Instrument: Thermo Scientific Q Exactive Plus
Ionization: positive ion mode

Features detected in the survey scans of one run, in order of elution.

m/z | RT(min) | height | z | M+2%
553.3396 | 11.55 | 6.2e5 | - | -
553.5388 | 11.55 | 5.2e5 | - | -
606.3715 | 11.55 | 5.2e5 | - | -
597.1642 | 11.55 | 4.7e5 | - | -
720.1843 | 11.55 | 4.5e5 | - | -
355.2634 | 11.56 | 2.9e6 | 1 | -
407.2794 | 11.56 | 9.8e5 | - | -
570.9492 | 11.56 | 9.5e5 | - | -
623.7807 | 11.56 | 8.0e5 | - | -
562.1441 | 11.56 | 7.8e5 | - | -
579.7545 | 11.56 | 7.8e5 | - | -
606.1702 | 11.56 | 7.1e5 | - | -
588.7603 | 11.56 | 6.8e5 | - | -
571.1499 | 11.56 | 6.8e5 | - | -
579.9551 | 11.56 | 6.7e5 | - | -
562.3459 | 11.56 | 6.5e5 | - | -
623.9816 | 11.56 | 6.0e5 | - | -
614.9755 | 11.56 | 6.0e5 | - | -
561.9435 | 11.56 | 5.6e5 | - | -
615.1760 | 11.56 | 5.6e5 | - | -
614.7745 | 11.56 | 5.1e5 | - | -
605.9697 | 11.56 | 5.0e5 | - | -
553.1375 | 11.56 | 4.9e5 | - | -
623.5803 | 11.56 | 4.6e5 | - | -
552.2076 | 11.58 | 1.9e6 | 1 | -
557.1628 | 11.58 | 1.2e6 | - | -
597.3658 | 11.58 | 7.9e5 | - | -
632.7863 | 11.58 | 6.5e5 | - | -
659.0016 | 11.58 | 6.5e5 | - | -
668.0074 | 11.58 | 6.5e5 | - | -
632.5857 | 11.58 | 6.3e5 | - | -
641.5916 | 11.58 | 6.1e5 | - | -
650.3980 | 11.58 | 5.4e5 | - | -
667.8064 | 11.58 | 4.6e5 | - | -
641.1900 | 11.58 | 4.5e5 | - | -
641.3923 | 11.59 | 6.2e5 | - | -
676.6119 | 11.59 | 5.8e5 | - | -
582.3498 | 11.59 | 4.6e5 | - | -
608.9663 | 11.59 | 4.4e5 | - | -
373.2742 | 11.60 | 9.9e5 | 1 | -
368.1895 | 11.60 | 6.6e5 | - | -
419.3159 | 11.60 | 5.4e5 | - | -
454.3527 | 11.60 | 4.8e5 | - | -
303.1707 | 11.62 | 2.5e6 | 1 | -
237.0762 | 11.63 | 1.4e6 | 1 | -
596.2344 | 11.63 | 1.1e6 | 1 | -
601.1888 | 11.63 | 4.9e5 | - | -
221.1390 | 11.67 | 1.3e6 | - | -
265.1653 | 11.67 | 1.1e6 | - | -
133.0862 | 11.67 | 1.0e6 | - | -
243.1522 | 11.67 | 9.6e5 | - | -
89.0599 | 11.67 | 8.2e5 | - | -
309.1915 | 11.67 | 7.1e5 | - | -
640.2609 | 11.68 | 1.1e6 | 1 | -
357.2795 | 11.68 | 9.4e5 | - | -
259.1696 | 11.69 | 9.5e5 | - | -
684.2865 | 11.71 | 2.7e6 | 1 | 11
368.1896 | 11.71 | 2.0e6 | 1 | -
412.3062 | 11.71 | 5.8e5 | - | -
359.2585 | 11.71 | 5.4e5 | - | -
728.3123 | 11.73 | 2.1e6 | 1 | -
772.3384 | 11.75 | 1.4e6 | 1 | -
279.1595 | 11.75 | 1.2e6 | 1 | -
165.0912 | 11.75 | 1.0e6 | - | -
816.3647 | 11.77 | 1.3e6 | 1 | 11
110.0201 | 11.78 | 2.8e6 | - | -
424.3060 | 11.78 | 2.2e6 | 1 | -
389.2689 | 11.78 | 2.2e6 | 1 | -
353.2478 | 11.78 | 1.5e6 | - | -
371.2584 | 11.78 | 7.9e5 | - | -
860.3907 | 11.79 | 1.3e6 | 1 | -
904.4173 | 11.80 | 9.5e5 | 1 | -
417.1997 | 11.80 | 6.0e5 | 2 | -
407.2796 | 11.81 | 2.9e6 | 1 | -
542.2896 | 11.81 | 8.4e5 | - | -
948.4437 | 11.81 | 7.9e5 | 1 | -
296.1772 | 11.81 | 5.0e5 | - | -
461.2257 | 11.83 | 1.1e6 | - | -
992.4697 | 11.83 | 6.2e5 | 1 | -
1036.4954 | 11.83 | 5.4e5 | - | -
549.2778 | 11.84 | 2.7e6 | 2 | -
483.2385 | 11.84 | 1.3e6 | - | -
540.7646 | 11.84 | 9.7e5 | 2 | -
532.2512 | 11.84 | 9.1e5 | 2 | -
510.2384 | 11.84 | 5.5e5 | 2 | -
571.2912 | 11.85 | 3.5e6 | 2 | -
593.3043 | 11.85 | 3.3e6 | 2 | -
412.2906 | 11.85 | 2.1e6 | 1 | -
505.2518 | 11.85 | 1.5e6 | - | -
584.7910 | 11.85 | 9.8e5 | 2 | -
606.8042 | 11.85 | 9.3e5 | 2 | -
562.7780 | 11.85 | 9.3e5 | 2 | -
554.2646 | 11.85 | 8.7e5 | 2 | -
576.2778 | 11.85 | 7.9e5 | 2 | -
496.7387 | 11.85 | 6.1e5 | - | -
395.2641 | 11.85 | 6.1e5 | - | -
518.7515 | 11.85 | 5.4e5 | 2 | -
488.2253 | 11.85 | 4.6e5 | 2 | -
615.3174 | 11.87 | 3.1e6 | 2 | -
637.3304 | 11.87 | 2.8e6 | 2 | -
659.3435 | 11.87 | 2.8e6 | 2 | -
303.1704 | 11.87 | 2.6e6 | 1 | -
681.3565 | 11.87 | 2.2e6 | 2 | -
527.2647 | 11.87 | 1.9e6 | 2 | -
272.1770 | 11.87 | 1.3e6 | - | -
628.8172 | 11.87 | 8.1e5 | 2 | -
650.8298 | 11.87 | 8.1e5 | 2 | -
291.1704 | 11.87 | 7.7e5 | - | -
598.2909 | 11.87 | 6.5e5 | 2 | -
442.2100 | 11.87 | 6.0e5 | - | -
620.3039 | 11.87 | 5.0e5 | 2 | -
642.3171 | 11.87 | 4.4e5 | 2 | -
483.2526 | 11.88 | 2.3e6 | 1 | -
703.3695 | 11.88 | 1.8e6 | 2 | -
725.3820 | 11.88 | 1.6e6 | 2 | -
295.1442 | 11.88 | 1.5e6 | - | -
747.3953 | 11.88 | 1.3e6 | 2 | -
769.4081 | 11.88 | 1.0e6 | 2 | -
578.2812 | 11.88 | 6.6e5 | 2 | -
556.2675 | 11.88 | 5.6e5 | 2 | -
672.8429 | 11.88 | 4.9e5 | 2 | -
664.3308 | 11.88 | 4.5e5 | - | -
318.3004 | 11.89 | 1.7e6 | - | -
791.4215 | 11.89 | 8.8e5 | 2 | -
813.4341 | 11.89 | 6.1e5 | 2 | -
835.4483 | 11.89 | 6.1e5 | 2 | -
534.2543 | 11.89 | 4.6e5 | 2 | -
512.2415 | 11.89 | 4.5e5 | - | -
500.3790 | 11.91 | 2.8e6 | 1 | -
636.3519 | 11.91 | 9.7e5 | 3 | -
600.2933 | 11.91 | 6.4e5 | 2 | -
691.4002 | 11.91 | 6.3e5 | - | -
768.7668 | 11.91 | 5.7e5 | - | -
645.3563 | 11.91 | 5.3e5 | - | -
713.1626 | 11.91 | 4.7e5 | - | -
739.7489 | 11.91 | 4.5e5 | - | -
754.0914 | 11.91 | 4.5e5 | 3 | -
607.0027 | 11.92 | 1.1e6 | 3 | -
459.2521 | 11.92 | 1.1e6 | - | -
621.6783 | 11.92 | 1.1e6 | 3 | -
592.3266 | 11.92 | 1.1e6 | 3 | -
483.3524 | 11.92 | 1.0e6 | 1 | -
651.0291 | 11.92 | 1.0e6 | 3 | -
548.3004 | 11.92 | 1.0e6 | 3 | -
577.6521 | 11.92 | 9.5e5 | 3 | -
695.0547 | 11.92 | 9.1e5 | 3 | -
665.7034 | 11.92 | 8.7e5 | 3 | -
647.1226 | 11.92 | 8.6e5 | - | -
518.9506 | 11.92 | 8.2e5 | - | -
647.3740 | 11.92 | 8.1e5 | - | -
636.1158 | 11.92 | 8.0e5 | - | -
533.6257 | 11.92 | 7.6e5 | - | -
562.9765 | 11.92 | 7.0e5 | 3 | -
625.1096 | 11.92 | 6.5e5 | - | -
250.1779 | 11.92 | 6.5e5 | - | -
644.3194 | 11.92 | 6.3e5 | 2 | -
739.0813 | 11.92 | 6.2e5 | - | -
646.8718 | 11.92 | 6.2e5 | - | -
601.3299 | 11.92 | 6.1e5 | 3 | -
669.1371 | 11.92 | 6.0e5 | - | -
724.4069 | 11.92 | 5.9e5 | 3 | -
622.3075 | 11.92 | 5.9e5 | 2 | -
680.3782 | 11.92 | 5.8e5 | 3 | -
680.1420 | 11.92 | 5.5e5 | - | -
609.3571 | 11.92 | 5.4e5 | - | -
658.1293 | 11.92 | 5.4e5 | - | -
657.8765 | 11.92 | 5.3e5 | - | -
688.3448 | 11.92 | 5.2e5 | 2 | -
580.9762 | 11.92 | 5.1e5 | - | -
709.7298 | 11.92 | 5.1e5 | 3 | -
702.1551 | 11.92 | 5.0e5 | - | -
624.8588 | 11.92 | 5.0e5 | 2 | -
671.1937 | 11.92 | 4.8e5 | - | -
591.3464 | 11.93 | 1.5e6 | - | -
514.3581 | 11.93 | 5.8e5 | - | -
602.8454 | 11.93 | 5.7e5 | 2 | -
603.0964 | 11.93 | 5.5e5 | - | -
613.8499 | 11.93 | 5.2e5 | 2 | -
592.0899 | 11.93 | 4.9e5 | - | -
754.3839 | 11.93 | 4.8e5 | - | -
666.3331 | 11.93 | 4.7e5 | 2 | -
614.1031 | 11.93 | 4.6e5 | - | -
710.3596 | 11.93 | 4.5e5 | 2 | -
422.2436 | 11.95 | 4.0e6 | - | -
611.9963 | 11.96 | 7.7e5 | - | -
670.6991 | 11.96 | 5.2e5 | - | -
606.8424 | 11.96 | 4.7e5 | - | -
628.8547 | 11.96 | 4.4e5 | - | -
100.0757 | 11.97 | 8.1e5 | - | -
632.4577 | 11.97 | 8.0e5 | - | -
440.2852 | 11.97 | 7.4e5 | - | -
658.3768 | 11.99 | 1.5e6 | - | -
705.4033 | 11.99 | 1.5e6 | - | -
118.0861 | 11.99 | 1.4e6 | - | -
710.7378 | 11.99 | 1.1e6 | - | -
676.4835 | 11.99 | 7.4e5 | - | -
584.3267 | 11.99 | 6.6e5 | - | -
443.3003 | 11.99 | 6.4e5 | - | -
116.0706 | 11.99 | 4.6e5 | - | -
97.4244 | 12.00 | 2.8e6 | - | -
373.2734 | 12.00 | 2.6e6 | - | -
682.3966 | 12.00 | 1.1e6 | - | -
713.4166 | 12.00 | 6.2e5 | - | -
669.3893 | 12.00 | 5.6e5 | - | -
694.3999 | 12.00 | 5.5e5 | - | -
735.4246 | 12.00 | 5.4e5 | - | -
650.3717 | 12.01 | 6.2e5 | - | -
99.0134 | 12.03 | 6.3e5 | - | -
715.9131 | 12.03 | 4.5e5 | 2 | -
338.2168 | 12.04 | 1.4e6 | - | -
357.2784 | 12.04 | 1.4e6 | - | -
110.5216 | 12.04 | 8.0e5 | - | -
435.3113 | 12.05 | 5.4e5 | - | -
384.3083 | 12.05 | 5.0e5 | - | -
426.3058 | 12.06 | 2.0e6 | 1 | -
409.2795 | 12.06 | 5.7e5 | - | -
457.3234 | 12.06 | 4.9e5 | - | -
479.3372 | 12.08 | 5.3e5 | - | -
653.8701 | 12.08 | 4.7e5 | 2 | -
403.3204 | 12.09 | 3.0e6 | 1 | -
456.3680 | 12.09 | 2.6e6 | 1 | -
135.0803 | 12.09 | 1.9e6 | - | -
385.3100 | 12.09 | 1.8e6 | 1 | -
421.3309 | 12.09 | 5.2e5 | - | -
523.3632 | 12.09 | 4.8e5 | - | -
498.3632 | 12.10 | 1.0e6 | 1 | -
544.3050 | 12.10 | 8.0e5 | - | -
107.0854 | 12.10 | 5.7e5 | - | -
225.1962 | 12.10 | 4.5e5 | - | -
273.1847 | 12.12 | 1.5e6 | - | -
316.2846 | 12.12 | 6.2e5 | - | -
302.2148 | 12.13 | 1.6e6 | - | -
254.2479 | 12.14 | 6.1e5 | - | -
297.1847 | 12.14 | 5.7e5 | - | -
607.3005 | 12.14 | 5.4e5 | 2 | -
629.3137 | 12.14 | 4.8e5 | 2 | -
401.3415 | 12.16 | 8.2e5 | - | -
484.3631 | 12.18 | 4.4e5 | - | -
332.3159 | 12.19 | 2.4e6 | 1 | -
383.3307 | 12.19 | 7.7e5 | 1 | -
461.1438 | 12.21 | 9.7e5 | - | -
478.1703 | 12.21 | 9.6e5 | - | -
357.2787 | 12.22 | 1.1e6 | 1 | -
254.2478 | 12.22 | 8.7e5 | - | -
453.3569 | 12.22 | 7.8e5 | - | -
359.1823 | 12.22 | 5.6e5 | - | -
417.3363 | 12.22 | 4.7e5 | - | -
371.2577 | 12.22 | 4.5e5 | - | -
391.2840 | 12.23 | 2.7e6 | 1 | -
761.1722 | 12.23 | 5.0e5 | - | -
717.1468 | 12.25 | 6.0e5 | - | -
716.8946 | 12.25 | 5.2e5 | 2 | -
728.4025 | 12.25 | 4.4e5 | - | -
200.2371 | 12.26 | 1.5e6 | 1 | -
695.1327 | 12.26 | 6.7e5 | - | -
684.1260 | 12.26 | 6.4e5 | - | -
706.1391 | 12.26 | 5.8e5 | - | -
694.8814 | 12.26 | 4.5e5 | 2 | -
256.2634 | 12.27 | 1.5e6 | - | -
662.3634 | 12.27 | 5.3e5 | - | -
651.1068 | 12.27 | 4.5e5 | - | -
316.2845 | 12.29 | 3.8e6 | 1 | -
788.4182 | 12.29 | 8.2e5 | 3 | -
803.4280 | 12.29 | 7.0e5 | 3 | -
418.2119 | 12.29 | 6.2e5 | - | -
817.7692 | 12.29 | 5.9e5 | 3 | -
424.2902 | 12.29 | 5.8e5 | - | -
462.3421 | 12.29 | 4.9e5 | - | -
640.3499 | 12.29 | 4.5e5 | - | -
409.1618 | 12.30 | 1.0e6 | - | -
759.0683 | 12.30 | 8.5e5 | 3 | -
773.7440 | 12.30 | 8.2e5 | 3 | -
121.0646 | 12.30 | 5.8e5 | - | -
808.0885 | 12.30 | 4.4e5 | - | -
401.3413 | 12.31 | 2.3e6 | 1 | -
383.3307 | 12.31 | 2.0e6 | 1 | -
172.1696 | 12.31 | 1.4e6 | - | -
715.0425 | 12.31 | 1.3e6 | 3 | -
419.3521 | 12.31 | 1.1e6 | - | -
729.7179 | 12.31 | 1.0e6 | 3 | -
744.3926 | 12.31 | 8.9e5 | 3 | -
389.2683 | 12.31 | 6.0e5 | - | -
778.7386 | 12.31 | 5.3e5 | - | -
399.3256 | 12.33 | 1.5e6 | 1 | -
685.6920 | 12.33 | 1.5e6 | 3 | -
671.0165 | 12.33 | 1.3e6 | 3 | -
700.3674 | 12.33 | 1.3e6 | 3 | -
417.3363 | 12.33 | 1.3e6 | - | -
332.3159 | 12.33 | 1.0e6 | - | -
302.2690 | 12.33 | 9.8e5 | - | -
304.2845 | 12.33 | 8.4e5 | - | -
258.2792 | 12.33 | 7.4e5 | - | -
749.0523 | 12.33 | 6.8e5 | - | -
734.3778 | 12.33 | 6.2e5 | - | -
468.3679 | 12.33 | 5.9e5 | - | -
719.7025 | 12.33 | 5.9e5 | 3 | -
680.3501 | 12.33 | 5.7e5 | - | -
749.7216 | 12.33 | 5.3e5 | - | -
602.4466 | 12.33 | 5.1e5 | - | -
381.3150 | 12.33 | 5.0e5 | - | -
735.0449 | 12.33 | 4.7e5 | - | -
656.3411 | 12.34 | 1.6e6 | 3 | -
244.2635 | 12.34 | 1.3e6 | - | -
541.3939 | 12.34 | 1.3e6 | 1 | -
931.4684 | 12.34 | 1.1e6 | 2 | -
415.3204 | 12.34 | 1.1e6 | - | -
909.4551 | 12.34 | 1.0e6 | 2 | -
641.6658 | 12.34 | 1.0e6 | 3 | -
453.3055 | 12.34 | 1.0e6 | 1 | -
572.4000 | 12.34 | 8.8e5 | 1 | 54
705.0269 | 12.34 | 7.7e5 | 3 | -
953.4805 | 12.34 | 7.2e5 | 2 | -
690.6862 | 12.34 | 6.8e5 | - | -
442.3189 | 12.34 | 5.8e5 | - | -
464.3320 | 12.34 | 5.7e5 | - | -
508.3577 | 12.34 | 5.5e5 | - | -
486.3447 | 12.34 | 5.1e5 | 2 | -
530.3706 | 12.34 | 4.6e5 | - | -
470.3320 | 12.35 | 3.8e6 | 1 | 5
865.4291 | 12.35 | 1.3e6 | 2 | -
887.4422 | 12.35 | 1.1e6 | 2 | -
626.9909 | 12.35 | 7.2e5 | - | -
612.3158 | 12.35 | 5.7e5 | 3 | -
676.0105 | 12.35 | 5.7e5 | - | -
193.0493 | 12.35 | 5.6e5 | - | -
661.0016 | 12.35 | 5.1e5 | 3 | -
799.3897 | 12.37 | 2.0e6 | 2 | -
821.4025 | 12.37 | 1.6e6 | 2 | -
843.4160 | 12.37 | 1.4e6 | 2 | -
534.3451 | 12.37 | 7.8e5 | - | -
597.6394 | 12.37 | 7.6e5 | - | -
646.6600 | 12.37 | 6.6e5 | - | -
325.1376 | 12.37 | 6.4e5 | - | -
872.4186 | 12.37 | 5.7e5 | 2 | -
894.9328 | 12.37 | 4.9e5 | - | -
481.2982 | 12.37 | 4.5e5 | - | -
733.3506 | 12.38 | 2.8e6 | 2 | -
777.3770 | 12.38 | 2.7e6 | 2 | -
298.1783 | 12.38 | 2.6e6 | 2 | -
755.3636 | 12.38 | 2.6e6 | 2 | -
649.2679 | 12.38 | 2.1e6 | 1 | 16
617.3304 | 12.38 | 1.9e6 | 1 | -
345.6513 | 12.38 | 1.6e6 | 2 | -
828.3927 | 12.38 | 8.6e5 | 2 | -
850.4048 | 12.38 | 6.6e5 | 2 | -
334.1431 | 12.38 | 5.8e5 | - | -
470.2639 | 12.38 | 4.5e5 | - | -
595.1443 | 12.39 | 3.6e6 | 1 | -
689.3247 | 12.39 | 3.0e6 | 2 | -
711.3375 | 12.39 | 2.9e6 | 2 | -
612.1706 | 12.39 | 2.3e6 | 1 | -
180.1017 | 12.39 | 1.7e6 | - | -
784.3672 | 12.39 | 9.4e5 | 2 | -
680.8115 | 12.39 | 7.5e5 | 2 | -
806.3789 | 12.39 | 6.6e5 | 2 | -
667.3115 | 12.40 | 3.3e6 | 2 | -
303.1694 | 12.40 | 3.0e6 | 1 | -
645.2984 | 12.40 | 2.9e6 | 2 | -
740.3401 | 12.40 | 1.1e6 | 2 | -
291.1701 | 12.40 | 1.1e6 | - | -
718.3276 | 12.40 | 1.1e6 | 2 | -
762.3535 | 12.40 | 1.1e6 | 2 | -
577.1336 | 12.40 | 1.1e6 | - | -
149.0232 | 12.40 | 9.2e5 | - | -
382.2432 | 12.40 | 8.5e5 | - | -
606.2591 | 12.40 | 7.0e5 | - | -
658.7986 | 12.40 | 6.8e5 | - | -
636.7848 | 12.40 | 6.5e5 | - | -
628.2718 | 12.40 | 5.9e5 | - | -
214.2528 | 12.40 | 5.9e5 | - | -
614.7718 | 12.40 | 5.4e5 | 2 | -
97.4242 | 12.40 | 4.8e5 | - | -
177.0546 | 12.40 | 4.6e5 | - | -
647.2516 | 12.42 | 3.1e6 | 1 | -
615.3147 | 12.42 | 2.5e6 | 1 | -
623.2854 | 12.42 | 2.3e6 | 2 | -
591.3171 | 12.42 | 2.0e6 | 1 | -
324.1298 | 12.42 | 1.8e6 | 2 | -
344.6431 | 12.42 | 1.6e6 | 2 | -
468.2480 | 12.42 | 1.2e6 | 1 | -
674.3015 | 12.42 | 1.2e6 | 2 | -
373.2733 | 12.42 | 1.2e6 | - | -
696.3140 | 12.42 | 1.0e6 | 2 | -
470.3835 | 12.42 | 9.1e5 | 1 | -
1096.4575 | 12.42 | 8.0e5 | 1 | -
264.1319 | 12.42 | 7.2e5 | - | -
498.3265 | 12.42 | 5.4e5 | - | -
920.3531 | 12.43 | 1.9e6 | 1 | -
656.1965 | 12.43 | 1.9e6 | 1 | -
964.3795 | 12.43 | 1.8e6 | - | -
639.1700 | 12.43 | 1.6e6 | - | -
1008.4055 | 12.43 | 1.5e6 | - | -
579.2593 | 12.43 | 1.3e6 | - | -
601.2718 | 12.43 | 1.2e6 | 2 | -
557.2461 | 12.43 | 1.2e6 | 2 | -
652.2877 | 12.43 | 1.2e6 | 2 | -
744.2487 | 12.43 | 1.1e6 | 1 | -
1052.4321 | 12.43 | 9.4e5 | - | -
630.2752 | 12.43 | 9.2e5 | - | -
621.1593 | 12.43 | 8.8e5 | - | -
